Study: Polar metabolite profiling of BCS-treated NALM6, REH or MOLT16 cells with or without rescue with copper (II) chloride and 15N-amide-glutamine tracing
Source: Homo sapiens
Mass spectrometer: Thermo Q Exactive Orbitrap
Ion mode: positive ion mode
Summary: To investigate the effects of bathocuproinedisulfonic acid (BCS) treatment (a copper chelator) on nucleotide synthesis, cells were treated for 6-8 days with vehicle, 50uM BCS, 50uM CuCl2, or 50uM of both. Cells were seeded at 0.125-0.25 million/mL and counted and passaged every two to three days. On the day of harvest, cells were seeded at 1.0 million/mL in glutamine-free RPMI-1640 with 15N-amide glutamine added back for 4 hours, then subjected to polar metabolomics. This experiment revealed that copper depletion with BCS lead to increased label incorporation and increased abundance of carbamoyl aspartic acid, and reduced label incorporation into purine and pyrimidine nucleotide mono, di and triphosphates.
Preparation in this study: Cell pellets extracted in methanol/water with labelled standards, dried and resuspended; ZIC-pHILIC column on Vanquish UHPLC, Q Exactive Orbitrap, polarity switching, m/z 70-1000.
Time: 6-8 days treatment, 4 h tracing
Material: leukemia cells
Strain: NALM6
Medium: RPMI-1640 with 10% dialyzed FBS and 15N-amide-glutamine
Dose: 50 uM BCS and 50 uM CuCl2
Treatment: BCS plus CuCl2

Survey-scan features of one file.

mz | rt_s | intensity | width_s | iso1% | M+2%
378.065 | 761 | 2.0e5 | 20 | - | -
618.070 | 761 | 1.4e5 | 35 | - | -
706.079 | 761 | 1.4e5 | 23 | - | -
344.047 | 761 | 1.3e5 | 15 | - | -
617.819 | 761 | 1.1e5 | 36 | - | -
706.650 | 761 | 8.9e4 | 18 | - | -
398.994 | 761 | 7.9e4 | 15 | - | -
823.926 | 761 | 6.9e4 | 20 | - | -
189.160 | 763 | 3.6e5 | 18 | 11 | -
827.920 | 763 | 6.8e4 | 26 | - | -
230.027 | 764 | 5.2e5 | 39 | 7 | -
246.000 | 764 | 3.0e5 | 42 | - | -
706.507 | 764 | 8.7e4 | 23 | - | -
362.036 | 764 | 7.5e4 | 18 | - | -
284.991 | 766 | 1.6e5 | 18 | - | -
259.938 | 766 | 1.2e5 | 17 | - | -
706.365 | 766 | 1.2e5 | 17 | - | -
345.049 | 766 | 1.0e5 | 18 | - | -
185.129 | 766 | 8.6e4 | 27 | - | -
424.101 | 767 | 4.0e5 | 12 | 17 | -
402.086 | 767 | 2.1e5 | 18 | - | -
407.042 | 767 | 2.1e5 | 18 | - | -
234.077 | 767 | 1.6e5 | 24 | - | -
464.940 | 767 | 1.5e5 | 18 | - | -
828.255 | 767 | 1.2e5 | 18 | - | -
320.000 | 767 | 1.1e5 | 18 | - | -
304.022 | 767 | 1.1e5 | 20 | - | -
823.593 | 767 | 8.9e4 | 14 | - | -
343.026 | 767 | 7.8e4 | 26 | - | -
483.973 | 767 | 7.5e4 | 14 | - | -
333.092 | 769 | 3.8e5 | 15 | 11 | -
463.071 | 769 | 1.4e5 | 20 | - | -
706.221 | 769 | 1.3e5 | 15 | - | -
618.195 | 769 | 1.1e5 | 53 | - | -
206.055 | 769 | 9.1e4 | 20 | - | -
480.098 | 770 | 3.5e5 | 17 | 19 | -
485.053 | 770 | 1.9e5 | 17 | 21 | -
705.935 | 770 | 1.1e5 | 20 | - | -
232.042 | 770 | 8.4e4 | 27 | - | -
116.071 | 773 | 8.1e5 | 20 | 6 | -
369.248 | 773 | 2.3e5 | 24 | 20 | -
115.087 | 773 | 1.9e5 | 20 | - | -
321.044 | 773 | 1.0e5 | 30 | - | -
397.087 | 773 | 9.0e4 | 24 | - | -
334.076 | 775 | 6.3e5 | 14 | 13 | -
511.092 | 776 | 7.6e4 | 24 | - | -
406.058 | 778 | 1.5e5 | 54 | - | -
286.055 | 778 | 6.4e4 | 14 | - | -
253.103 | 784 | 3.5e5 | 35 | 8 | -
446.094 | 784 | 1.7e5 | 18 | - | -
180.972 | 784 | 1.4e5 | 23 | - | -
184.944 | 785 | 1.4e5 | 29 | - | -
162.962 | 787 | 2.6e5 | 27 | - | -
339.054 | 787 | 1.2e5 | 15 | - | -
171.029 | 791 | 7.4e4 | 18 | - | -
523.998 | 793 | 7.7e5 | 17 | 16 | 22
345.043 | 793 | 4.5e5 | 17 | 15 | -
586.993 | 793 | 1.5e5 | 17 | 28 | 28
407.019 | 793 | 1.2e5 | 15 | - | -
565.984 | 793 | 1.2e5 | 17 | - | -
243.157 | 793 | 1.1e5 | 23 | - | -
386.071 | 793 | 8.9e4 | 18 | - | -
599.065 | 793 | 7.4e4 | 15 | - | -
380.081 | 794 | 6.3e5 | 17 | 15 | -
548.958 | 794 | 4.5e5 | 20 | 29 | 24
401.010 | 794 | 3.7e5 | 18 | 16 | -
589.984 | 794 | 2.6e5 | 20 | 27 | 18
545.965 | 794 | 2.2e5 | 20 | 34 | 50
566.967 | 794 | 1.8e5 | 18 | 22 | 17
570.938 | 794 | 1.1e5 | 21 | 34 | -
563.975 | 794 | 9.7e4 | 20 | - | -
317.049 | 794 | 8.9e4 | 15 | - | -
377.117 | 798 | 1.2e5 | 14 | - | -
155.048 | 798 | 1.2e5 | 21 | - | -
368.080 | 798 | 8.9e4 | 18 | - | -
988.705 | 798 | 8.2e4 | 21 | - | -
152.057 | 798 | 6.9e4 | 43 | - | -
347.071 | 799 | 7.0e5 | 15 | 12 | -
369.052 | 799 | 2.1e5 | 14 | - | -
399.099 | 799 | 8.7e4 | 12 | - | -
161.129 | 802 | 2.9e5 | 23 | 9 | -
144.102 | 802 | 1.5e5 | 24 | - | -
513.120 | 802 | 6.8e4 | 20 | - | -
988.584 | 804 | 9.2e4 | 24 | - | -
373.036 | 804 | 8.2e4 | 21 | - | -
457.074 | 805 | 2.6e5 | 15 | 17 | -
479.056 | 805 | 6.8e4 | 15 | - | -
621.064 | 805 | 6.5e4 | 21 | - | -
520.105 | 807 | 1.1e5 | 20 | 26 | -
366.065 | 810 | 8.0e5 | 18 | 13 | -
371.020 | 810 | 5.2e5 | 17 | 13 | -
331.028 | 810 | 1.4e5 | 17 | - | -
393.003 | 810 | 1.4e5 | 17 | - | -
348.055 | 811 | 1.1e5 | 18 | - | -
710.360 | 813 | 1.5e5 | 75 | - | -
155.048 | 813 | 8.3e4 | 15 | - | -
448.049 | 816 | 6.6e4 | 31 | - | -
172.982 | 824 | 9.9e4 | 23 | - | -
234.982 | 825 | 2.3e5 | 15 | - | -
155.048 | 828 | 6.7e4 | 18 | - | -
188.176 | 831 | 2.3e5 | 122 | - | -
710.644 | 831 | 8.9e4 | 27 | - | -
714.806 | 831 | 7.8e4 | 9 | - | -
621.815 | 831 | 7.7e4 | 29 | - | -
347.071 | 833 | 2.9e5 | 15 | - | -
621.190 | 833 | 1.1e5 | 29 | - | -
714.555 | 834 | 1.4e5 | 8 | - | -
621.565 | 834 | 1.1e5 | 30 | - | -
709.644 | 834 | 7.4e4 | 50 | - | -
149.060 | 834 | 6.8e4 | 408 | - | -
388.021 | 836 | 2.8e5 | 21 | - | -
710.073 | 836 | 2.2e5 | 75 | - | -
710.216 | 836 | 1.9e5 | 90 | - | -
441.133 | 836 | 1.4e5 | 12 | - | -
714.722 | 836 | 1.2e5 | 14 | - | -
621.315 | 836 | 1.2e5 | 56 | - | -
339.101 | 836 | 1.1e5 | 12 | - | -
743.103 | 836 | 9.1e4 | 11 | - | -
156.029 | 836 | 7.8e4 | 14 | - | -
501.156 | 836 | 7.3e4 | 12 | - | -
403.995 | 836 | 6.6e4 | 21 | - | -
286.055 | 837 | 7.0e5 | 14 | 13 | -
212.055 | 837 | 6.8e5 | 14 | 8 | -
258.060 | 837 | 5.4e5 | 14 | 11 | -
687.105 | 837 | 5.3e5 | 14 | 26 | -
660.171 | 837 | 3.4e5 | 11 | 24 | -
73.902 | 837 | 3.3e5 | 11 | - | -
681.096 | 837 | 2.8e5 | 11 | 25 | -
380.128 | 837 | 2.8e5 | 14 | 17 | -
240.050 | 837 | 2.3e5 | 11 | - | -
555.144 | 837 | 1.9e5 | 14 | - | -
385.071 | 837 | 1.7e5 | 18 | 29 | -
425.139 | 837 | 1.6e5 | 12 | - | -
176.034 | 837 | 1.5e5 | 14 | - | -
714.639 | 837 | 1.1e5 | 14 | - | -
222.039 | 837 | 1.1e5 | 12 | - | -
828.420 | 837 | 9.9e4 | 20 | - | -
400.052 | 837 | 9.7e4 | 14 | - | -
986.191 | 837 | 9.6e4 | 9 | - | -
129.018 | 837 | 9.6e4 | 14 | - | -
73.901 | 837 | 9.5e4 | 12 | - | -
621.690 | 837 | 8.8e4 | 21 | - | -
138.019 | 837 | 8.1e4 | 14 | - | -
268.044 | 837 | 7.7e4 | 12 | - | -
74.014 | 837 | 7.7e4 | 11 | - | -
152.034 | 837 | 7.3e4 | 15 | - | -
348.073 | 837 | 6.8e4 | 15 | - | -
246.180 | 839 | 7.8e5 | 20 | 10 | -
382.013 | 839 | 2.2e5 | 18 | - | -
422.035 | 839 | 1.8e5 | 14 | - | -
621.440 | 839 | 1.5e5 | 33 | - | -
474.085 | 839 | 1.3e5 | 53 | - | -
709.089 | 839 | 1.3e5 | 15 | - | -
166.050 | 839 | 1.2e5 | 12 | - | -
994.104 | 839 | 9.4e4 | 26 | - | -
703.078 | 839 | 8.9e4 | 12 | - | -
401.048 | 839 | 8.3e4 | 14 | - | -
492.182 | 839 | 8.2e4 | 11 | - | -
442.021 | 839 | 8.1e4 | 18 | - | -
426.049 | 839 | 7.9e4 | 17 | - | -
155.048 | 839 | 7.7e4 | 20 | - | -
476.196 | 840 | 4.4e5 | 12 | 13 | -
709.931 | 840 | 2.6e5 | 91 | - | -
709.787 | 840 | 2.3e5 | 35 | - | -
468.181 | 840 | 2.1e5 | 12 | - | -
464.003 | 840 | 1.3e5 | 20 | - | -
245.193 | 840 | 1.1e5 | 509 | - | -
407.053 | 840 | 1.0e5 | 18 | - | -
436.340 | 840 | 8.6e4 | 66 | - | -
449.336 | 840 | 7.4e4 | 18 | - | -
827.920 | 840 | 7.0e4 | 24 | 134 | -
617.944 | 840 | 6.9e4 | 23 | - | -
828.086 | 842 | 1.4e5 | 15 | 67 | -
993.704 | 842 | 1.2e5 | 64 | - | -
993.503 | 842 | 1.2e5 | 21 | - | -
993.302 | 842 | 1.0e5 | 23 | - | -
154.124 | 843 | 2.5e5 | 20 | - | -
137.117 | 843 | 1.2e5 | 20 | - | -
710.502 | 843 | 1.2e5 | 26 | - | -
84.081 | 843 | 8.1e4 | 20 | - | -
154.130 | 843 | 7.2e4 | 18 | - | -
136.100 | 845 | 1.4e5 | 18 | - | -
177.109 | 845 | 1.2e5 | 20 | - | -
714.890 | 845 | 7.2e4 | 12 | - | -
157.170 | 846 | 1.6e5 | 119 | - | -
90.095 | 846 | 1.4e5 | 20 | - | -
129.102 | 846 | 1.2e5 | 33 | - | -
443.094 | 846 | 1.0e5 | 34 | - | -
993.903 | 846 | 9.7e4 | 46 | - | -
403.047 | 846 | 9.4e4 | 20 | - | -
348.055 | 846 | 7.0e4 | 20 | - | -
199.091 | 849 | 1.5e5 | 20 | - | -
70.065 | 866 | 1.9e5 | 8 | - | -
371.020 | 868 | 1.3e5 | 21 | - | -
366.065 | 869 | 2.3e5 | 20 | 15 | -
138.105 | 869 | 1.3e5 | 8 | - | -
185.118 | 869 | 1.3e5 | 9 | - | -
621.190 | 869 | 1.0e5 | 9 | - | -
198.149 | 869 | 8.3e4 | 496 | - | -
175.106 | 872 | 1.0e5 | 15 | - | -
828.587 | 872 | 8.1e4 | 12 | - | -
75.075 | 872 | 8.0e4 | 11 | - | -
175.134 | 872 | 7.2e4 | 15 | - | -
185.121 | 874 | 1.2e5 | 20 | - | -
205.086 | 874 | 1.1e5 | 473 | - | -
393.003 | 874 | 8.9e4 | 17 | - | -
82.014 | 874 | 7.1e4 | 297 | - | -
158.093 | 875 | 8.1e5 | 24 | - | -
70.065 | 875 | 3.2e5 | 21 | - | -
116.071 | 875 | 2.7e5 | 35 | - | -
175.132 | 875 | 8.7e4 | 17 | - | -
213.075 | 875 | 6.7e4 | 20 | - | -
391.051 | 875 | 6.6e4 | 23 | - | -
130.098 | 877 | 6.4e5 | 26 | 8 | -
184.130 | 877 | 3.8e5 | 24 | - | -
138.106 | 877 | 2.0e5 | 20 | - | -
253.096 | 877 | 1.5e5 | 27 | - | -
179.091 | 877 | 1.2e5 | 21 | - | -
219.109 | 877 | 1.1e5 | 21 | - | -
235.056 | 877 | 7.8e4 | 18 | - | -
122.085 | 877 | 6.9e4 | 21 | - | -
621.815 | 877 | 6.6e4 | 23 | - | -
175.127 | 878 | 4.2e5 | 23 | - | -
175.125 | 878 | 3.6e5 | 18 | - | -
175.129 | 878 | 1.9e5 | 23 | - | -
229.091 | 878 | 1.4e5 | 23 | - | -
185.134 | 878 | 1.3e5 | 20 | - | -
157.109 | 878 | 1.2e5 | 24 | - | -
75.075 | 878 | 9.9e4 | 6 | - | -
143.154 | 878 | 9.3e4 | 463 | - | -
238.114 | 878 | 8.0e4 | 24 | - | -
185.138 | 878 | 6.7e4 | 23 | - | -
167.104 | 880 | 2.1e5 | 24 | - | -
315.173 | 880 | 1.2e5 | 350 | - | -
219.083 | 881 | 4.4e5 | 21 | 9 | -
207.109 | 881 | 3.2e5 | 23 | - | -
185.136 | 881 | 1.5e5 | 24 | - | -
355.153 | 883 | 1.1e5 | 78 | - | -
175.112 | 884 | 4.3e5 | 29 | - | -
185.119 | 884 | 1.8e5 | 24 | - | -
187.132 | 884 | 1.0e5 | 24 | - | -
186.134 | 886 | 9.2e4 | 27 | - | -
621.691 | 886 | 7.2e4 | 9 | - | -
521.065 | 890 | 1.8e5 | 18 | 22 | -
139.123 | 892 | 1.7e5 | 503 | - | -
142.948 | 898 | 1.1e5 | 275 | - | -
220.925 | 904 | 6.6e4 | 270 | - | -
621.440 | 914 | 7.2e4 | 6 | - | -
391.959 | 915 | 7.9e4 | 286 | - | -
218.186 | 926 | 7.8e4 | 131 | - | -
403.042 | 927 | 8.7e4 | 19 | - | -
230.027 | 946 | 1.0e5 | 144 | - | -
456.937 | 951 | 3.2e5 | 22 | - | -
434.955 | 951 | 1.2e5 | 22 | - | -
429.999 | 952 | 1.5e5 | 20 | 14 | -
478.919 | 952 | 6.7e4 | 22 | - | -
207.098 | 974 | 8.4e4 | 36 | - | -
798.994 | 985 | 1.0e5 | 28 | - | -
236.124 | 995 | 9.8e4 | 34 | - | -
396.914 | 1003 | 1.0e5 | 252 | - | -
278.902 | 1006 | 7.8e4 | 231 | - | -
304.898 | 1011 | 1.2e5 | 261 | - | -
322.909 | 1016 | 1.3e5 | 237 | - | -
172.133 | 1019 | 2.1e5 | 522 | 10 | -
289.247 | 1019 | 1.2e5 | 102 | - | -
244.190 | 1020 | 5.7e5 | 529 | - | -
400.886 | 1020 | 1.1e5 | 235 | - | -
382.875 | 1025 | 8.4e4 | 246 | - | -
177.087 | 1034 | 9.0e4 | 36 | - | -
280.983 | 1039 | 9.1e4 | 232 | - | -
276.195 | 1042 | 1.8e5 | 545 | - | -
113.107 | 1043 | 3.0e5 | 477 | - | -
164.103 | 1050 | 1.5e5 | 65 | - | -
221.017 | 1051 | 1.0e5 | 214 | - | -
375.936 | 1053 | 2.2e5 | 231 | - | -
257.967 | 1057 | 6.5e4 | 187 | - | -
346.980 | 1061 | 7.7e4 | 181 | - | -
256.983 | 1062 | 1.1e5 | 218 | - | -
311.944 | 1065 | 1.1e5 | 211 | - | -
274.993 | 1070 | 1.2e5 | 194 | - | -
198.001 | 1076 | 1.1e5 | 206 | - | -
166.091 | 1078 | 1.6e5 | 34 | - | -
334.960 | 1081 | 7.1e4 | 207 | - | -
452.880 | 1082 | 1.7e5 | 164 | - | -
233.967 | 1082 | 8.8e4 | 126 | - | -
140.959 | 1085 | 7.5e4 | 232 | - | -
351.936 | 1092 | 2.5e5 | 197 | - | -
297.959 | 1092 | 1.9e5 | 166 | - | -
135.077 | 1092 | 6.5e4 | 34 | - | -
440.942 | 1093 | 1.1e5 | 39 | - | -
218.936 | 1095 | 7.4e4 | 221 | - | -
378.899 | 1096 | 1.3e5 | 197 | - | -
244.932 | 1096 | 1.0e5 | 240 | - | -
122.006 | 1096 | 7.5e4 | 238 | - | -
274.943 | 1096 | 6.9e4 | 126 | - | -
418.892 | 1102 | 7.8e4 | 95 | 24 | -
161.050 | 1106 | 1.3e5 | 172 | - | -
344.891 | 1106 | 7.0e4 | 74 | - | -
374.902 | 1107 | 4.1e5 | 133 | 16 | 10
197.017 | 1109 | 1.7e5 | 167 | - | -
438.840 | 1110 | 1.3e5 | 78 | 22 | -
273.959 | 1110 | 1.1e5 | 124 | - | -
120.972 | 1112 | 7.5e4 | 121 | - | -
360.863 | 1115 | 6.7e4 | 37 | - | -
422.865 | 1116 | 1.1e5 | 48 | - | -
119.040 | 1116 | 9.8e4 | 144 | - | -
266.914 | 1116 | 9.1e4 | 37 | - | -
143.040 | 1118 | 3.7e5 | 247 | - | -
186.944 | 1118 | 2.7e5 | 45 | 11 | 14
296.925 | 1118 | 2.5e5 | 51 | - | -
202.922 | 1118 | 1.5e5 | 37 | - | -
164.930 | 1118 | 1.3e5 | 48 | - | -
362.897 | 1118 | 1.1e5 | 12 | - | -
202.934 | 1118 | 9.0e4 | 25 | - | -
400.855 | 1118 | 7.6e4 | 15 | - | -
250.891 | 1119 | 1.7e5 | 15 | - | -
218.949 | 1119 | 1.2e5 | 25 | - | -
300.896 | 1119 | 7.9e4 | 17 | - | -
464.843 | 1121 | 1.3e5 | 8 | - | -
398.871 | 1121 | 1.0e5 | 11 | - | -
356.855 | 1121 | 8.9e4 | 20 | - | -
396.847 | 1121 | 7.7e4 | 9 | - | -
374.856 | 1121 | 7.0e4 | 11 | - | -
570.808 | 1123 | 7.8e4 | 9 | - | -
147.169 | 1127 | 7.5e4 | 18 | - | -
981.734 | 1129 | 1.1e5 | 6 | - | -
175.090 | 1131 | 1.1e5 | 502 | - | -
89.071 | 1133 | 1.1e5 | 505 | - | -
266.172 | 1134 | 2.9e5 | 50 | - | -
358.879 | 1134 | 1.4e5 | 9 | - | -
102.091 | 1134 | 1.2e5 | 81 | - | -
128.971 | 1136 | 3.4e5 | 7 | - | -
128.993 | 1136 | 2.5e5 | 9 | - | -
329.004 | 1136 | 2.3e5 | 344 | - | -
128.939 | 1137 | 4.7e5 | 19 | - | -
187.127 | 1137 | 4.6e5 | 570 | - | -
418.870 | 1137 | 1.7e5 | 13 | - | -
444.850 | 1137 | 1.6e5 | 10 | - | -
226.905 | 1137 | 1.2e5 | 12 | - | -
128.945 | 1139 | 7.8e5 | 15 | - | -
84.963 | 1139 | 5.3e5 | 14 | - | -
168.938 | 1139 | 3.3e5 | 15 | - | -
286.927 | 1139 | 2.9e5 | 41 | - | -
261.130 | 1139 | 1.3e5 | 15 | - | -
84.081 | 1139 | 9.9e4 | 15 | - | -
274.924 | 1140 | 6.2e5 | 12 | - | -
528.856 | 1140 | 5.5e5 | 23 | - | -
465.885 | 1140 | 4.8e5 | 26 | - | -
602.848 | 1140 | 2.4e5 | 12 | - | -
961.723 | 1140 | 1.3e5 | 15 | - | -
645.808 | 1142 | 7.2e5 | 20 | - | -
866.754 | 1142 | 7.0e5 | 20 | - | -
932.701 | 1142 | 6.3e5 | 25 | - | -
128.992 | 1142 | 6.1e5 | 29 | - | -
699.791 | 1142 | 5.5e5 | 17 | 50 | -
855.759 | 1142 | 5.2e5 | 23 | - | -
128.967 | 1142 | 5.1e5 | 26 | - | -
739.311 | 1142 | 3.9e5 | 22 | 127 | -
783.773 | 1142 | 3.6e5 | 28 | - | -
72.758 | 1142 | 3.1e5 | 10 | - | -
582.339 | 1142 | 3.0e5 | 22 | - | -
550.871 | 1142 | 2.9e5 | 22 | - | -
792.291 | 1142 | 2.9e5 | 19 | - | -
843.297 | 1142 | 2.6e5 | 13 | 95 | -
163.133 | 1142 | 2.6e5 | 13 | - | -
834.283 | 1142 | 2.4e5 | 19 | - | -
98.309 | 1142 | 1.9e5 | 7 | - | -
75.200 | 1142 | 1.8e5 | 20 | - | -
509.850 | 1143 | 6.9e5 | 20 | - | -
84.964 | 1143 | 6.5e5 | 13 | - | -
340.859 | 1143 | 6.3e5 | 28 | - | -
559.854 | 1143 | 6.1e5 | 22 | - | -
667.791 | 1143 | 5.3e5 | 22 | - | -
292.875 | 1143 | 4.8e5 | 19 | - | -
234.901 | 1143 | 3.6e5 | 25 | - | -
824.762 | 1143 | 2.6e5 | 28 | - | -
77.643 | 1143 | 2.4e5 | 12 | - | -
593.330 | 1143 | 2.3e5 | 22 | - | -
877.742 | 1143 | 1.9e5 | 30 | - | -
100.752 | 1143 | 1.7e5 | 12 | - | -
845.772 | 1143 | 1.6e5 | 6 | - | -
77.204 | 1143 | 1.3e5 | 13 | - | -
79.646 | 1143 | 1.3e5 | 17 | - | -
77.642 | 1143 | 1.1e5 | 19 | - | -
488.841 | 1145 | 7.8e5 | 19 | - | -
862.805 | 1145 | 6.7e5 | 22 | - | -
625.800 | 1145 | 6.7e5 | 12 | - | -
637.793 | 1145 | 5.8e5 | 17 | 47 | -
466.855 | 1145 | 5.8e5 | 25 | - | -
848.713 | 1145 | 5.6e5 | 22 | - | -
583.809 | 1145 | 5.4e5 | 19 | - | -
477.846 | 1145 | 5.1e5 | 20 | - | -
678.765 | 1145 | 4.9e5 | 20 | - | -
728.319 | 1145 | 4.2e5 | 17 | - | -
663.845 | 1145 | 4.2e5 | 10 | - | -
865.279 | 1145 | 4.1e5 | 23 | 83 | -
770.306 | 1145 | 4.0e5 | 23 | - | -
896.282 | 1145 | 4.0e5 | 14 | - | -
711.752 | 1145 | 3.9e5 | 28 | - | -
666.319 | 1145 | 3.7e5 | 22 | - | -
